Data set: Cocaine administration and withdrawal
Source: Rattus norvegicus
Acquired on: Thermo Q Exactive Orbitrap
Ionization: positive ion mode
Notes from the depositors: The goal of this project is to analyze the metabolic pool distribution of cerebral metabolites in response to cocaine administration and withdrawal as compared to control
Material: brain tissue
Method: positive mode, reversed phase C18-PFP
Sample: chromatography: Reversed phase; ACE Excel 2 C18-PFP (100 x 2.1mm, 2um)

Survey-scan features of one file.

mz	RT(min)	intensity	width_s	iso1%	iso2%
416.1	2.54	1.7e6	2	22	6
336.6	2.54	7.1e5	2	29	-
187.0	2.54	4.9e5	2	15	-
360.1	2.54	1.9e5	1	-	-
191.2	2.54	1.8e5	3	-	-
169.2	2.55	6.8e6	2	-	-
168.3	2.55	1.2e6	2	-	-
374.9	2.55	1.8e5	2	-	-
352.8	2.56	7.9e5	2	27	-
351.8	2.56	2.7e5	1	-	-
573.8	2.56	1.8e5	2	-	-
597.8	2.56	1.8e5	3	-	-
574.9	2.56	1.5e5	2	49	-
185.1	2.56	7.2e6	2	-	-
368.8	2.56	2.9e6	2	18	3
201.9	2.56	7.9e5	2	13	-
368.0	2.56	6.6e5	2	-	-
261.2	2.56	4.3e5	2	13	4
390.9	2.56	2.8e5	2	27	-
596.8	2.56	2.1e5	2	-	-
201.3	2.56	2.0e5	3	-	-
207.2	2.56	1.5e5	3	-	-
190.1	2.57	1.2e6	2	-	-
150.2	2.59	2.4e5	9	-	-
947.6	2.60	1.9e5	3	-	-
711.0	2.61	2.8e5	2	40	-
402.9	2.61	1.8e5	3	-	-
401.0	2.61	1.8e5	3	-	-
415.1	2.62	1.6e5	2	-	-
357.0	2.62	5.9e5	2	19	-
415.7	2.62	5.8e5	2	19	-
567.1	2.62	3.6e5	2	7	-
401.8	2.63	1.0e6	3	-	-
194.1	2.63	2.4e5	3	-	-
400.0	2.63	1.8e5	3	-	-
344.2	2.64	4.4e5	2	15	6
235.2	2.65	1.4e6	2	14	2
90.1	2.65	5.8e5	168	-	-
569.0	2.65	3.5e5	2	13	-
725.2	2.65	2.2e5	3	-	-
195.9	2.65	1.5e5	7	-	-
580.3	2.66	1.8e5	3	-	-
724.9	2.66	1.7e5	3	-	-
627.8	2.66	1.6e5	2	-	-
267.9	2.68	2.0e5	2	17	11
251.1	2.68	1.7e5	2	19	-
563.9	2.69	3.1e5	1	12	11
751.5	2.69	1.6e5	3	16	-
302.3	2.70	2.2e5	2	17	-
200.1	2.71	4.5e7	2	10	-
202.1	2.71	1.4e7	2	10	1
362.0	2.71	3.9e6	2	17	-
398.7	2.71	1.4e6	2	28	-
364.1	2.71	1.4e6	2	19	6
400.7	2.71	1.0e6	2	21	24
154.2	2.71	1.9e5	2	-	-
398.0	2.71	2.0e5	2	-	-
343.7	2.71	1.5e5	2	-	-
699.0	2.73	3.9e5	2	-	-
559.5	2.73	2.0e5	2	24	-
875.2	2.74	1.2e6	3	9	-
837.0	2.74	2.0e5	3	-	-
656.6	2.75	3.6e6	2	-	-
525.5	2.75	1.7e6	2	-	-
874.8	2.75	9.1e5	3	13	-
438.0	2.75	1.7e5	2	-	-
503.0	2.76	5.2e5	2	10	-
670.0	2.76	4.2e5	2	21	17
655.9	2.76	1.9e5	3	-	-
245.1	2.77	2.7e5	2	20	10
539.1	2.77	5.9e5	2	23	10
166.1	2.79	2.0e5	9	-	-
493.6	2.79	1.5e5	2	-	-
739.9	2.80	6.9e5	3	-	-
592.2	2.80	6.5e5	2	6	-
388.2	2.80	4.9e5	2	20	4
986.0	2.80	2.0e5	3	15	-
970.0	2.81	3.4e5	4	53	-
808.6	2.81	2.3e5	3	-	-
190.1	2.82	2.3e5	2	16	-
673.1	2.83	1.8e5	2	-	-
509.9	2.84	5.5e5	3	-	-
679.5	2.84	4.3e5	3	-	-
698.4	2.84	1.6e5	2	45	-
339.3	2.84	1.6e5	3	-	-
377.2	2.85	4.9e6	2	20	3
753.7	2.85	1.6e5	2	-	-
846.3	2.86	1.6e5	3	-	-
506.2	2.87	2.6e5	2	-	-
236.1	2.87	1.9e5	2	-	-
546.8	2.88	1.6e5	2	-	-
592.5	2.88	1.8e6	2	-	-
506.5	2.88	6.7e5	3	-	-
792.8	2.88	4.1e5	3	-	-
474.2	2.88	3.5e5	2	-	-
666.9	2.88	1.8e5	3	-	-
789.7	2.89	1.2e6	2	-	-
674.7	2.89	4.1e5	2	-	-
793.2	2.90	7.8e5	2	7	4
634.8	2.90	5.3e5	4	30	9
972.6	2.90	4.3e5	2	-	-
811.0	2.90	3.6e5	4	28	-
789.1	2.90	2.7e5	2	-	-
667.6	2.90	1.5e5	3	27	-
973.3	2.90	9.1e5	2	-	-
624.3	2.90	2.7e5	2	-	-
972.9	2.91	7.4e5	5	-	-
817.8	2.92	4.1e5	1	-	-
488.6	2.92	2.5e5	2	24	-
375.2	2.92	2.0e5	2	25	19
244.0	2.92	9.7e6	2	14	-
246.0	2.92	9.5e6	2	10	1
818.5	2.92	3.4e6	3	-	-
655.0	2.92	1.8e6	3	-	-
546.0	2.92	6.0e5	2	-	-
900.6	2.92	3.4e5	2	26	-
820.5	2.92	1.9e5	2	38	-
755.8	2.92	1.6e5	2	-	-
701.9	2.93	5.3e5	3	-	-
675.7	2.93	3.2e5	5	22	-
513.9	2.93	2.0e5	2	-	-
197.1	2.93	1.9e5	2	-	-
196.0	2.94	3.1e5	2	-	-
642.1	2.94	3.0e5	2	21	-
545.6	2.94	2.2e5	2	-	-
855.5	2.94	1.9e5	2	39	-
540.8	2.94	1.7e5	3	-	-
702.4	2.95	2.9e6	2	-	-
877.6	2.95	2.9e6	2	7	3
432.3	2.95	4.5e5	2	19	6
734.7	2.95	2.8e5	2	-	-
585.5	2.95	8.1e5	2	-	-
876.9	2.95	4.4e5	2	-	-
917.9	2.95	3.3e5	3	-	-
746.1	2.95	1.7e5	2	37	-
612.5	2.95	1.5e5	4	-	-
479.8	2.96	6.1e5	3	-	-
599.6	2.97	2.7e6	3	-	-
799.0	2.97	1.7e6	3	-	-
599.0	2.97	5.3e5	1	-	-
813.9	2.97	1.5e5	2	-	-
638.5	2.98	3.8e5	3	-	-
724.0	2.98	2.6e5	2	-	-
591.6	2.98	1.5e5	2	-	-
682.9	3.00	8.2e5	2	-	-
708.9	3.00	7.5e5	3	11	-
546.5	3.00	3.5e5	2	-	-
531.9	3.00	2.6e5	2	-	-
909.5	3.00	1.7e5	2	-	-
910.3	3.00	3.0e5	3	14	-
596.1	3.01	1.9e6	3	-	-
971.6	3.01	1.7e5	3	-	-
794.3	3.01	1.4e6	2	-	-
729.1	3.01	4.2e5	2	-	-
477.1	3.01	3.4e5	3	11	-
971.8	3.01	2.7e5	4	-	-
237.2	3.01	2.5e5	2	16	-
583.4	3.01	1.9e5	3	20	-
590.3	3.02	3.0e5	2	-	-
786.4	3.02	2.9e5	2	61	-
603.4	3.02	2.5e5	2	-	-
214.1	3.02	2.2e5	2	17	-
679.5	3.03	6.9e5	3	-	-
595.3	3.03	3.5e5	3	-	-
743.7	3.03	3.2e5	3	48	-
558.2	3.03	3.4e5	3	-	-
905.4	3.03	3.2e5	3	-	-
543.7	3.03	3.0e5	2	-	-
754.4	3.04	1.5e6	3	-	-
603.8	3.04	7.4e5	3	-	-
679.0	3.04	3.5e5	2	-	-
905.0	3.04	2.0e5	2	-	-
958.9	3.05	4.8e5	2	24	-
767.6	3.06	9.8e5	2	-	-
639.8	3.06	5.9e5	2	8	-
767.0	3.06	3.7e5	2	-	-
959.2	3.06	6.8e5	2	17	-
617.0	3.06	3.1e5	2	-	-
641.6	3.06	1.9e5	3	-	-
771.0	3.07	1.3e6	2	-	-
476.3	3.07	4.1e5	2	31	-
718.8	3.07	2.3e5	3	-	-
719.6	3.07	1.8e5	3	23	17
980.8	3.08	2.8e5	2	-	-
736.3	3.08	7.3e5	2	-	-
981.3	3.08	3.7e5	4	-	-
589.1	3.08	3.6e5	2	-	-
761.5	3.10	2.3e6	2	-	-
609.4	3.10	1.1e6	2	-	-
760.8	3.10	2.7e5	2	-	-
753.2	3.10	1.7e5	2	-	-
651.1	3.10	1.6e5	3	-	-
813.4	3.11	7.0e5	3	68	16
732.6	3.11	4.2e5	2	-	-
650.9	3.11	1.7e5	4	-	-
160.1	3.12	5.4e5	2	12	-
139.2	3.12	5.0e5	2	10	-
976.4	3.12	2.6e5	2	19	-
376.1	3.12	2.2e5	2	37	28
586.2	3.12	2.1e5	3	26	-
829.1	3.12	1.6e5	3	-	-
234.0	3.12	4.3e6	2	10	2
217.2	3.12	2.3e6	2	12	2
267.1	3.12	2.7e5	2	14	7
239.2	3.12	1.9e5	2	12	-
449.7	3.12	1.7e5	2	-	-
449.0	3.12	1.6e5	2	-	-
822.7	3.13	4.7e5	3	24	10
811.0	3.13	2.4e5	2	-	-
726.9	3.13	1.8e5	2	-	-
684.4	3.14	2.9e5	2	9	-
855.0	3.14	2.7e5	2	51	14
758.0	3.14	2.0e6	2	-	-
606.6	3.14	1.1e6	2	-	-
662.6	3.14	4.3e5	2	17	-
757.2	3.15	1.8e5	2	-	-
895.0	3.16	6.8e5	2	6	-
752.1	3.16	3.8e5	2	-	-
694.8	3.16	1.5e5	2	43	-
716.3	3.16	4.9e5	2	18	6
597.0	3.16	2.1e5	2	13	-
720.1	3.17	5.1e5	2	21	-
959.5	3.17	2.2e5	3	64	-
307.4	3.17	1.9e5	2	27	9
520.3	3.18	3.5e5	2	28	7
902.1	3.21	8.7e5	2	-	-
721.9	3.21	7.9e5	3	-	-
601.7	3.21	3.0e5	3	19	-
785.3	3.21	1.9e5	2	46	13
763.0	3.22	3.3e5	2	-	-
719.1	3.24	6.9e5	3	-	-
898.6	3.24	6.9e5	2	-	-
599.4	3.24	2.5e5	2	-	-
206.2	3.24	1.6e5	2	25	-
223.0	3.25	2.7e5	2	19	-
892.7	3.25	2.1e5	2	24	-
564.3	3.28	3.4e5	2	27	8
741.6	3.28	3.7e5	2	17	23
741.0	3.29	3.7e5	2	-	-
797.9	3.31	2.2e5	2	-	-
151.1	3.32	1.7e6	2	16	4
150.2	3.33	1.5e5	3	-	-
782.4	3.34	1.6e5	2	-	-
924.7	3.35	1.8e5	2	25	13
313.2	3.37	1.6e5	2	18	-
608.4	3.37	1.8e5	2	34	15
760.0	3.38	2.2e5	2	-	-
817.2	3.40	3.8e5	3	37	8
204.2	3.41	2.6e5	2	-	-
470.0	3.42	5.8e5	2	23	4
453.4	3.42	4.4e5	2	25	5
475.5	3.42	2.2e5	2	29	7
871.4	3.44	1.2e6	2	-	-
697.3	3.44	7.6e5	3	-	-
870.6	3.45	2.6e5	2	-	-
335.2	3.45	2.1e5	2	-	-
652.3	3.45	1.7e5	2	27	-
732.3	3.46	3.4e5	2	-	-
733.0	3.46	1.6e5	2	-	-
130.2	3.46	1.5e5	2	-	-
199.0	3.46	3.4e6	2	15	-
198.0	3.47	1.1e7	2	-	-
181.2	3.47	9.9e6	2	-	-
182.2	3.47	2.6e6	2	13	-
203.1	3.47	7.5e5	2	-	-
360.7	3.47	6.9e5	2	39	11
382.9	3.47	2.9e5	1	-	-
167.2	3.47	2.5e5	3	-	-
204.2	3.47	2.3e5	2	-	-
376.7	3.47	1.8e5	2	-	-
596.8	3.47	1.8e5	3	-	-
596.0	3.47	1.7e5	2	-	-
180.3	3.48	1.6e6	2	-	-
135.2	3.48	5.2e5	3	-	-
377.7	3.48	4.0e5	2	37	13
151.2	3.48	3.6e5	3	-	-
594.9	3.48	2.2e5	3	-	-
270.1	3.48	1.8e5	2	-	-
593.9	3.48	1.5e5	3	-	-
737.7	3.48	3.2e5	3	-	-
850.1	3.49	6.2e5	3	-	-
708.6	3.49	2.7e5	3	-	-
849.9	3.50	4.1e5	4	21	-
357.3	3.52	2.7e5	2	9	-
764.7	3.58	2.7e5	2	-	-
379.3	3.59	4.1e5	2	-	-
807.3	3.59	2.2e5	3	-	-
853.0	3.60	1.7e5	3	56	-
828.9	3.61	2.4e5	2	11	-
913.7	3.61	1.5e5	3	-	-
920.8	3.62	1.6e5	4	-	-
401.3	3.66	3.1e5	2	-	-
280.3	3.69	1.8e5	2	24	-
901.9	3.69	2.2e5	2	29	-
151.2	3.70	1.6e6	2	12	-
299.9	3.70	3.3e5	2	30	-
150.1	3.71	6.6e6	2	-	-
299.0	3.71	6.4e5	2	-	-
167.0	3.71	3.8e5	2	-	-
182.0	3.71	3.5e5	3	-	-
149.3	3.71	4.1e5	2	-	-
423.3	3.71	2.6e5	2	13	-
180.1	3.73	6.0e5	3	-	-
163.1	3.73	2.0e5	3	-	-
378.0	3.73	1.7e5	2	41	11
916.5	3.74	2.2e5	2	34	-
445.3	3.77	3.3e5	2	8	-
243.1	3.79	5.5e5	2	17	-
848.8	3.79	2.1e5	2	35	-
171.2	3.80	2.2e6	3	11	-
341.0	3.80	1.9e5	3	24	-
604.0	3.86	5.0e5	2	46	16
302.2	3.86	3.5e5	2	-	-
320.0	3.86	2.7e5	2	-	-
318.3	3.86	2.2e5	2	-	-
319.0	3.87	5.9e5	2	-	-
301.2	3.87	5.1e5	2	-	-
603.0	3.87	4.7e5	2	-	-
489.4	3.87	2.5e5	2	-	-
300.3	3.87	1.8e5	2	-	-
195.9	3.88	2.7e5	14	-	-
511.4	3.91	3.4e5	2	13	-
306.2	3.92	2.2e5	2	20	13
96.8	3.92	1.1e6	56	-	-
212.0	3.92	1.7e5	2	-	-
972.7	3.92	1.6e5	3	49	-
533.4	3.95	2.2e5	2	15	-
220.1	3.96	1.7e5	2	-	-
555.4	3.99	2.5e5	2	-	-
366.3	4.01	1.6e6	2	23	4
768.3	4.02	2.3e5	3	34	-
577.4	4.02	2.0e5	2	-	-
599.5	4.06	2.8e5	2	-	-
139.2	4.09	2.0e6	2	9	-
212.1	4.10	5.0e5	2	-	-
195.2	4.10	2.6e5	2	-	-
211.4	4.10	2.0e5	2	-	-
846.3	4.12	3.2e5	2	41	-
841.1	4.12	3.1e5	4	-	-
643.6	4.12	1.8e5	2	-	-
435.2	4.12	1.6e5	3	-	-
840.7	4.13	3.6e5	2	21	9
909.5	4.13	1.6e5	4	22	13
879.4	4.14	1.6e5	2	42	-
449.8	4.15	1.7e5	2	-	-
464.5	4.18	2.4e5	2	-	-
810.8	4.18	1.6e5	4	-	-
805.9	4.19	2.8e5	2	65	10
811.3	4.19	2.5e5	2	-	-
813.8	4.19	1.7e5	4	-	-
812.1	4.20	2.7e5	1	54	24
806.2	4.20	3.2e5	3	-	-
479.2	4.20	2.7e5	2	-	-
933.9	4.20	1.7e5	3	40	-
939.4	4.20	1.5e5	3	-	-
870.0	4.22	3.2e5	3	58	-
864.8	4.22	3.1e5	3	-	-
932.3	4.23	4.0e5	3	91	-
870.3	4.23	3.3e5	2	-	-
96.0	4.23	2.0e5	3	-	-
932.6	4.23	5.8e5	4	-	-
493.8	4.23	2.2e5	2	-	-
508.5	4.25	2.4e5	2	-	-
917.1	4.27	2.7e5	3	19	-
523.3	4.27	2.2e5	2	-	-
979.6	4.28	4.0e5	2	-	-
977.8	4.29	8.8e5	2	-	-
972.4	4.29	7.7e5	2	10	9
966.7	4.29	6.6e5	3	-	-
977.0	4.29	2.2e5	2	-	-
161.1	4.29	2.1e5	2	-	-
537.9	4.31	2.1e5	2	-	-
552.6	4.32	3.2e5	2	-	-
567.2	4.35	2.3e5	3	-	-
582.0	4.35	2.6e5	2	-	-
596.7	4.37	2.5e5	2	-	-
914.3	4.38	1.7e5	4	81	-
920.4	4.39	6.8e5	3	-	-
914.6	4.39	3.9e5	2	-	-
982.5	4.39	2.8e5	2	-	-
909.0	4.39	2.5e5	3	48	-
976.9	4.39	2.4e5	2	31	-
922.1	4.40	2.4e5	2	34	-
626.0	4.41	1.6e5	2	-	-
982.8	4.43	2.5e5	2	58	-
971.3	4.44	1.8e5	4	35	-
496.1	4.44	1.8e5	2	31	-
507.1	4.46	1.6e5	3	49	-
803.6	4.48	1.9e5	2	25	26
242.0	4.48	3.3e6	2	15	5
225.2	4.48	1.1e6	2	-	-
256.7	4.48	3.5e5	1	16	-
256.0	4.48	2.5e5	2	-	-
798.1	4.48	1.9e5	2	10	-
226.1	4.50	1.2e6	2	-	-
227.1	4.50	4.3e5	2	19	-
209.2	4.50	3.8e5	2	-	-
199.2	4.50	3.1e5	2	-	-
540.0	4.50	1.5e5	2	-	-
551.0	4.51	2.1e5	3	37	-
